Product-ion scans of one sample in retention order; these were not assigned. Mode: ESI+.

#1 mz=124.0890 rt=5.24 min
peak_mz	Abund
124.0869	100
83.0578	6

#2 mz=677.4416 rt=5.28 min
peak_mz	Abund
677.4453	100
674.0383	6
659.2322	6
618.3286	8
617.0204	9
615.0497	6
597.5103	9
574.2267	6
536.5363	7
527.9419	8
516.7094	8
481.0160	7
441.0958	9
435.2318	9
433.2609	8
425.2393	5
425.1766	10
399.1045	8
395.2086	8
374.2387	6
347.0934	5
338.1112	7
291.2218	7
253.1141	5
214.9144	8
182.0390	10
123.0429	7
117.0938	7

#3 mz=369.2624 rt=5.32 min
peak_mz	Abund
369.2629	100
367.2458	6
350.7512	4
349.3186	3
339.2776	7
335.0666	4
326.2013	4
324.8981	4
322.9824	6
317.1365	6
302.1767	3
301.1820	7
297.1256	4
295.8750	6
293.2162	4
270.0756	6
258.1180	6
238.1364	6
237.2224	4
229.9820	4
227.9626	4
177.1623	5
169.1023	4
155.0703	6
125.1314	7
85.0289	22

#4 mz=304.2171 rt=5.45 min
peak_mz	Abund
302.3065	36
287.1662	9
267.2333	10
219.2290	13
201.1139	19
196.0189	11
192.1114	100
189.1117	16
183.1132	9
180.1102	51
174.1007	16
171.1027	25
162.0977	21
158.9954	19
158.9777	9
153.1026	11
147.1162	13
123.1194	11
121.1018	15
116.9883	14
111.1211	9
109.1041	12
99.0215	41
98.9754	35
97.1011	11
95.0866	36
90.0157	11
81.0714	14

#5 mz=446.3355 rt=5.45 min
peak_mz	Abund
444.3512	14
398.2337	6
315.1464	8
305.2204	24
304.7163	33
304.2529	7
304.2150	100
252.1384	6
201.1159	6
192.2329	6
192.1088	53
189.1106	6
189.0120	8
183.1017	8
180.1092	17
171.1069	13
162.0968	8
158.9998	7
158.0937	6
150.1473	6
136.8823	6
135.1198	11
107.0840	6
98.9816	9
95.0832	7
90.0130	8
83.0874	13
81.0708	6

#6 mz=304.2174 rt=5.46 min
peak_mz	Abund
304.2157	100
302.3104	47
295.7233	10
267.2309	19
265.1480	21
255.1356	9
216.1211	10
215.1257	10
214.1260	22
192.1125	28
189.1145	15
180.1105	54
179.0197	16
171.1050	86
143.0045	17
135.1190	10
134.9980	9
133.1017	16
121.1043	16
116.9845	10
111.0200	13
109.1025	11
98.9765	31
98.0131	15
95.0849	23
93.0689	32
87.0447	23
83.0867	23

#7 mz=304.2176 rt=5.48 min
peak_mz	Abund
304.2177	100
295.2134	4
283.1591	4
267.2299	5
265.1491	7
231.2106	4
214.1232	41
192.1064	3
189.1170	4
180.1113	17
171.1048	22
162.1000	5
161.0100	4
143.0018	9
133.0333	7
124.0280	8
120.0258	10
116.9860	3
111.0229	8
109.1012	3
99.0210	6
98.9760	8
98.0127	4
95.0859	4
89.0088	3
87.0438	4
83.0866	6
81.0699	5

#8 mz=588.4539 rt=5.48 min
peak_mz	Abund
447.3383	4
446.8384	15
446.3363	23
308.2292	11
307.2256	100
304.7191	6
304.2178	14
214.1232	7
180.1113	2
171.1046	2

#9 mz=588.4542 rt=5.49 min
peak_mz	Abund
447.3387	4
446.8384	13
446.3360	24
308.2285	10
307.2256	100
304.7189	6
304.2175	14
214.1237	7
171.1050	3

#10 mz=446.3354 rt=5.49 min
peak_mz	Abund
446.3352	25
324.7332	3
306.2160	3
305.7205	2
305.2221	7
304.7198	38
304.2176	100
265.1501	5
214.1241	17
205.1164	3
189.1133	2
180.1106	11
171.1043	16
162.1005	3
133.0320	4
124.0287	13
120.0262	6
111.0191	4
98.9748	3
83.0861	2

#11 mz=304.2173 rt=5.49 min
peak_mz	Abund
304.2169	100
295.2104	5
267.2323	8
265.1497	9
231.2151	4
214.1237	72
192.1096	4
189.1164	6
180.1104	13
171.1052	22
162.1023	7
161.0112	4
153.0919	4
135.1161	4
133.0320	6
124.0281	13
120.0272	11
111.0212	7
109.1006	3
107.0856	3
99.0214	11
98.9749	8
98.0137	4
97.0991	4
95.0862	6
90.0159	4
87.0445	8
81.0700	7

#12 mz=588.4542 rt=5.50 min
peak_mz	Abund
447.3411	3
446.8382	9
446.3362	17
308.2289	11
307.2256	100
304.7210	4
304.2179	10
214.1238	5
171.1039	2

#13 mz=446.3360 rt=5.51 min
peak_mz	Abund
446.3340	25
444.3247	3
325.2264	2
324.7277	4
305.2205	10
304.7190	35
304.2176	100
265.1483	4
214.1231	9
205.1185	2
180.1110	6
171.1064	14
143.0016	3
133.0354	3
124.0294	9
120.0250	3

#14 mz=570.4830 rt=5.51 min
peak_mz	Abund
285.2434	10
268.2347	17
267.2332	100
250.2275	2
249.2243	10
232.2176	3
231.2118	19
175.1487	3
161.1335	4
151.1495	2
149.1332	6
137.1317	2
135.1167	13
133.1019	4
123.1177	4
121.1019	12
119.0857	3
109.1010	7
107.0855	3
101.0601	6
97.1022	2
97.0634	2
95.0863	8
93.0706	3
88.0484	2
87.0444	29
83.0864	3
81.0707	5

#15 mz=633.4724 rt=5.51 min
peak_mz	Abund
488.8477	2
488.3478	3
467.8420	3
467.3396	5
351.2423	4
350.2402	22
349.2364	100
325.2231	3
308.2294	14
307.2253	87

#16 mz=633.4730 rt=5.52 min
peak_mz	Abund
488.8513	4
488.3470	4
467.8441	6
467.3430	8
383.2112	3
351.2422	4
350.2388	23
349.2363	100
325.7260	4
325.2229	7
309.2314	2
308.2290	14
307.2253	91

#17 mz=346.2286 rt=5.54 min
peak_mz	Abund
346.2278	100
344.2769	5
325.2232	10
325.1702	6
323.1896	8
316.7212	10
316.2232	24
310.2445	11
309.2456	21
307.1553	9
305.1819	5
295.2009	5
286.7103	8
249.2249	16
201.1149	7
192.1126	7
175.1500	5
171.1035	7
135.1162	10
123.1189	7
121.1034	11
116.9881	7
109.1026	21
107.0895	5
98.9753	9
95.0853	18
93.0696	14
81.0710	25

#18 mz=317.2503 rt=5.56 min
peak_mz	Abund
317.2524	11
315.2650	9
297.2846	7
289.9261	8
281.1025	7
274.2130	7
271.0748	7
245.9616	7
225.1080	7
206.1341	7
187.1303	7
184.0191	8
177.1573	7
172.8893	7
172.0648	8
161.0981	7
158.9882	6
155.9028	8
150.0643	18
149.0604	100
149.0269	7
148.9697	8
135.1172	13
123.1147	7
105.0366	11
89.0605	6
81.0693	16
81.0335	16

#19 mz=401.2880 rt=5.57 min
peak_mz	Abund
401.2886	100
399.3147	16
399.2217	4
384.3157	7
377.2534	5
376.9998	5
366.3642	3
366.3023	7
364.8993	3
359.9146	5
359.1801	5
357.2390	4
324.1274	3
323.0252	4
320.2171	4
317.1777	3
308.3004	3
268.0859	5
265.1436	5
258.9958	3
230.9379	4
196.8660	6
180.0634	4
177.1620	4
153.0060	4
122.0658	5
93.0682	3
84.0811	4

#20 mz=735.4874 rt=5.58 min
peak_mz	Abund
735.4932	100
700.4797	7
677.3708	7
674.0028	10
593.3477	8
551.3333	11
477.1527	8
439.1966	8
410.2845	7
410.1883	8
384.2086	8
384.0565	8
368.9978	10
368.9201	8
333.1604	8
329.0791	10
326.9154	10
326.8109	7
324.9136	11
311.2443	9
307.8826	9
282.2915	10
257.1121	11
253.1431	9
184.0697	19
115.0746	7
105.0732	12
82.9468	7

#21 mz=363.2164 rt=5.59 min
peak_mz	Abund
361.2250	45
361.1862	40
345.2178	80
343.2885	65
341.6901	40
341.1826	77
341.0360	52
337.2043	57
326.9662	52
325.1904	72
319.1935	72
283.1134	52
278.9675	50
275.2117	100
211.0675	62
201.1071	52
179.1768	40
171.0600	52
168.0533	62
166.0871	42
161.0742	42
133.1053	62
133.0176	45
105.0303	60
102.0547	82
83.0523	62
80.9468	50

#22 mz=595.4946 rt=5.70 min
peak_mz	Abund
449.8626	5
449.3611	9
311.2475	2
310.2453	20
309.2421	100
306.7358	4
306.2339	10

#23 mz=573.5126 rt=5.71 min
peak_mz	Abund
287.2599	11
270.2525	18
269.2492	100
252.2416	6
251.2382	29
234.2311	12
233.2277	62
207.2118	3
193.1959	4
191.1806	2
177.1650	3
163.1492	4
151.1488	12
149.1333	10
137.1330	17
136.1214	3
135.1176	23
123.1173	13
121.1019	22
111.1174	5
109.1020	15
107.0859	3
101.0601	9
97.1018	7
95.0860	27
87.0445	6
83.0858	6
81.0705	19

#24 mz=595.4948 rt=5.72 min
peak_mz	Abund
450.3646	2
449.8628	6
449.3604	9
311.2484	2
310.2451	19
309.2418	100
306.7354	5
306.2338	11

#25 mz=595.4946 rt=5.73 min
peak_mz	Abund
450.3646	2
449.8626	7
449.3607	11
310.2457	18
309.2421	100
306.7354	4
306.2341	12

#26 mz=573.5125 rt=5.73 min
peak_mz	Abund
287.2603	10
270.2524	19
269.2491	100
252.2410	5
251.2383	28
234.2308	11
233.2276	59
207.2115	3
193.1959	4
177.1641	4
165.1652	3
163.1485	4
151.1483	12
149.1324	11
137.1330	18
135.1177	22
123.1175	14
122.1053	3
121.1020	23
111.1179	5
109.1018	16
101.0605	8
97.1016	8
95.0860	31
93.0710	3
87.0447	7
83.0859	7
81.0703	18

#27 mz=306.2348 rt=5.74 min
peak_mz	Abund
306.2340	100
297.7285	2
297.2296	1
285.1739	3
270.2554	1
269.2478	3
267.1623	5
251.2408	2
233.2317	2
202.1196	2
193.1199	3
190.1247	5
181.1194	21
181.0860	1
173.1174	1
172.1133	13
166.1109	2
163.1079	2
149.1260	2
133.0175	1
121.1032	2
116.9862	3
109.1012	2
98.9766	3
97.1023	1
95.0854	2
83.0851	2
81.0694	2

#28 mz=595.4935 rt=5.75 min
peak_mz	Abund
450.3636	2
449.8623	6
449.3606	11
311.2477	3
310.2450	18
309.2418	100
306.7360	3
306.2339	9

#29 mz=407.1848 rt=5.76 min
peak_mz	Abund
407.1869	100
405.2999	2
405.2624	5
405.2179	4
405.1872	2
391.2448	2
377.2137	2
334.1871	3
325.2031	3
323.1891	3
311.2321	2
309.2371	2
307.2318	4
306.7319	6
306.2325	16
181.9684	2
179.1423	2
177.0900	2
175.1010	4
172.1126	8
127.0135	2
123.1174	2
119.0895	2
116.9883	3
115.0059	3
98.0618	2
92.8695	3
80.9489	2

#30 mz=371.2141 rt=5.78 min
peak_mz	Abund
371.2128	100
369.3595	5
369.2031	7
361.2363	7
357.2629	6
350.0389	6
343.2261	9
334.2256	6
325.2136	17
313.2429	14
309.2409	11
309.1372	9
308.1966	7
286.1732	5
285.1759	43
275.2670	6
269.1823	5
267.1736	18
217.0689	5
201.1441	5
156.0893	7
151.0268	7
149.0051	6
134.9936	5
133.0159	10
112.9578	7
98.9745	16
81.0739	8

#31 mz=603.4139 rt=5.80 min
peak_mz	Abund
603.4091	100
601.3477	5
577.0259	8
562.3810	5
558.8172	8
534.1478	7
533.2831	7
526.6108	5
523.1015	9
517.2405	7
458.2146	6
450.3167	6
438.3052	6
393.2555	6
371.1678	5
341.3086	6
321.2053	9
319.2193	8
297.2501	6
295.0129	6
292.1078	7
287.1308	6
273.1881	5
267.0368	5
215.1717	5
207.9526	6
197.0049	6
163.1477	6

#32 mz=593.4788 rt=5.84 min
peak_mz	Abund
346.1892	2
345.2020	6
344.1667	2
343.1652	4
327.1846	5
321.2724	2
310.2464	17
309.2420	89
308.2286	16
307.2255	100
304.7218	2
180.1013	4

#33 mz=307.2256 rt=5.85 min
peak_mz	Abund
307.2252	100
305.2219	9
305.1518	2
291.2642	4
289.2193	2
275.0396	1
267.7362	2
267.2335	2
256.0029	2
254.0539	1
227.0852	1
223.1051	2
214.1203	2
211.1217	2
207.1047	1
202.1242	2
200.0736	2
193.1120	2
192.1125	3
189.1138	4
189.0038	1
180.1071	4
171.8217	2
171.1054	12
153.1137	2
135.0638	2
98.9720	2
95.0852	3

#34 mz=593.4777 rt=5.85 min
peak_mz	Abund
448.3572	4
345.1948	6
344.1683	2
343.1669	4
310.2462	13
309.2415	77
308.2303	20
307.2262	100

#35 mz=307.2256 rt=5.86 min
peak_mz	Abund
307.2252	100
305.7146	3
305.2221	6
305.1604	6
305.1109	3
293.9171	4
287.1540	4
272.9460	3
249.0961	4
241.9842	3
215.1338	3
215.0635	5
202.1255	9
194.0950	3
193.1183	4
186.0561	3
181.1198	10
181.0818	5
180.1110	4
137.0964	3
134.9984	4
124.0876	3
123.0839	4
118.0299	4
109.1049	4
107.0893	3
97.0673	5
95.0923	4

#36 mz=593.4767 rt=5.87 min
peak_mz	Abund
577.4800	2
458.1985	2
458.0681	3
450.7178	4
447.3244	3
436.2032	3
428.2441	3
345.2054	5
344.1767	3
343.1664	8
338.9397	2
327.1820	3
327.1570	2
326.7792	3
310.2473	11
309.2419	100
308.2342	9
307.2813	2
307.2256	40
307.1656	3
307.0879	2
263.1394	2
224.1150	2
200.1585	3
180.9925	2
162.8866	3
134.0683	2
98.9767	3

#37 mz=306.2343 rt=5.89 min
peak_mz	Abund
306.2351	100
304.7283	3
287.1585	3
285.1711	6
269.2486	7
237.1201	3
233.2304	8
229.1136	4
224.1468	4
215.1311	71
202.1314	3
190.1217	4
181.1167	10
172.1152	6
135.0023	6
124.0275	7
121.1010	10
120.0286	12
115.0739	5
111.1183	4
111.0208	15
107.0838	5
99.0178	6
98.9755	8
95.0842	5
91.0528	3
87.0443	7
81.0713	8

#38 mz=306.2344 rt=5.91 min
peak_mz	Abund
306.2326	100
304.3048	10
291.2282	6
269.2515	10
267.1739	9
233.2250	11
215.1323	57
212.2356	6
202.1181	5
197.0860	8
195.1017	5
181.1174	27
172.1105	15
163.1108	7
161.0212	5
151.1059	7
140.9986	6
135.1201	23
120.0285	13
111.0189	9
109.1002	10
107.0864	6
101.0621	8
99.0242	5
98.0085	9
95.0852	11
91.0552	6
82.0750	5

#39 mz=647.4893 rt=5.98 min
peak_mz	Abund
353.1814	6
351.2466	2
350.2413	22
349.2378	100
335.1714	3
322.2461	15
321.2423	83
317.2078	2

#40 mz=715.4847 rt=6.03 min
peak_mz	Abund
391.2390	4
390.2382	26
389.2321	100
379.9165	2
349.2344	15

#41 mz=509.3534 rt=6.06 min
peak_mz	Abund
509.3523	72
493.2768	8
475.2815	15
469.2154	8
425.2234	26
392.2259	8
365.1999	13
347.2385	18
346.7277	13
346.2239	8
340.2935	9
331.3135	10
325.1817	8
325.1271	8
316.7275	11
307.1543	9
241.1091	11
231.2109	8
187.1189	10
186.0784	17
185.0631	9
184.0740	100
175.1179	10
125.0024	12
123.1195	9
106.0503	10
104.1060	27
86.0969	31

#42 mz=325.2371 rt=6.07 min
peak_mz	Abund
325.2371	100
323.1454	4
309.2456	6
267.2319	7
264.1240	5
249.2274	6
241.9323	3
235.2074	4
235.1341	3
232.2223	3
232.1954	3
231.2110	8
172.1143	3
149.1271	6
148.0497	4
147.1181	6
136.1217	3
135.1183	10
123.1176	5
121.1047	10
109.0988	5
107.0865	18
101.0600	6
95.0877	7
93.0715	6
91.0575	3
87.0458	8
81.0718	11

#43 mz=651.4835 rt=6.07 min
peak_mz	Abund
528.3033	3
510.3247	3
509.5224	2
467.7928	2
433.7929	2
425.2153	2
406.3047	2
351.2411	3
350.2415	25
349.2383	100
349.1911	11
338.1121	4
337.1039	9
329.1599	3
326.2448	5
325.2400	43
325.2013	5
325.1500	2
317.0663	2
266.1027	2
215.0425	2
203.2233	2
183.0078	3

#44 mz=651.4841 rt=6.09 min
peak_mz	Abund
351.2424	4
350.2408	18
349.2372	100
346.7267	3
346.2167	3
338.1116	3
337.1033	5
326.2409	7
325.2392	31
309.2451	3
309.2186	3
87.0458	4

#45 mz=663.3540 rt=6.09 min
peak_mz	Abund
661.4505	20
355.2101	2
349.2365	8
338.1111	21
337.1064	100
335.2576	3

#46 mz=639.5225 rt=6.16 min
peak_mz	Abund
492.8831	4
492.3803	5
472.8822	3
472.3824	4
353.2596	3
352.2569	22
351.2533	100
349.2339	2
328.2465	4
313.2614	2
312.2614	18
311.2586	96

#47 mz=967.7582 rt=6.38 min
peak_mz	Abund
671.4745	4
670.4929	3
669.4978	9
668.4919	42
667.4870	100
663.4825	2
641.5012	4
640.4983	12
639.4891	37
376.2485	7
375.2444	16
358.2372	9
357.2349	58
355.1949	2
346.2457	4
345.2427	25
340.2278	15
339.2239	44
321.2127	9

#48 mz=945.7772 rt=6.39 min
peak_mz	Abund
647.5242	3
646.5193	9
645.5095	20
643.4875	5
642.4943	2
641.4987	9
640.4983	8
639.4990	6
358.2430	3
357.2378	5
347.2471	3
346.2445	18
345.2404	100
341.2249	3
340.2289	2
339.2230	5
321.2105	2

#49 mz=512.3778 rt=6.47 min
peak_mz	Abund
510.3771	11
495.3768	5
427.2473	6
360.2657	5
359.1665	5
352.2556	8
348.7494	66
348.2454	100
339.2916	6
329.2062	12
318.7278	6
312.1976	5
311.2710	9
311.1915	21
293.1006	6
237.2297	8
223.0529	9
210.9470	6
197.1223	7
184.0700	8
177.1173	8
135.1176	6
133.0851	7
129.9131	5
121.0349	6
112.0291	12
98.9824	6
95.0901	7

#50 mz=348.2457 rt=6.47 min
peak_mz	Abund
348.2445	100
330.2417	6
329.2003	22
311.2667	15
311.1918	46
305.6660	8
293.1855	7
286.1064	6
251.1711	6
237.2223	22
231.1362	7
230.1382	34
230.0977	8
219.2130	17
191.0273	6
163.1484	5
135.1176	7
131.0285	6
131.0035	6
121.1013	7
120.9970	6
112.0289	22
111.0809	5
97.1027	15
95.0853	8
93.0763	5
83.0669	6
81.0692	5

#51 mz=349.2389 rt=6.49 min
peak_mz	Abund
349.2383	100
347.2007	2
335.2803	3
333.3046	5
329.2113	5
324.2309	3
322.7385	2
309.2024	2
292.2353	2
291.1584	3
236.1588	2
234.1450	4
230.1366	3
225.0673	2
209.0053	2
200.9657	4
196.1063	3
191.0231	2
177.1405	2
177.1245	2
163.1125	3
151.0991	2
149.1320	2
149.0154	5
122.1046	2
108.0916	2
98.9718	3

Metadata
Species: Homo sapiens
MS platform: impact
This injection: clinical group: healthy; extract: ethanol-water (9:1); method: C18 reverse phase, ESI positive, Maxis Impact HD; time: day 0; material: feces
Study: Malawi Legume Study
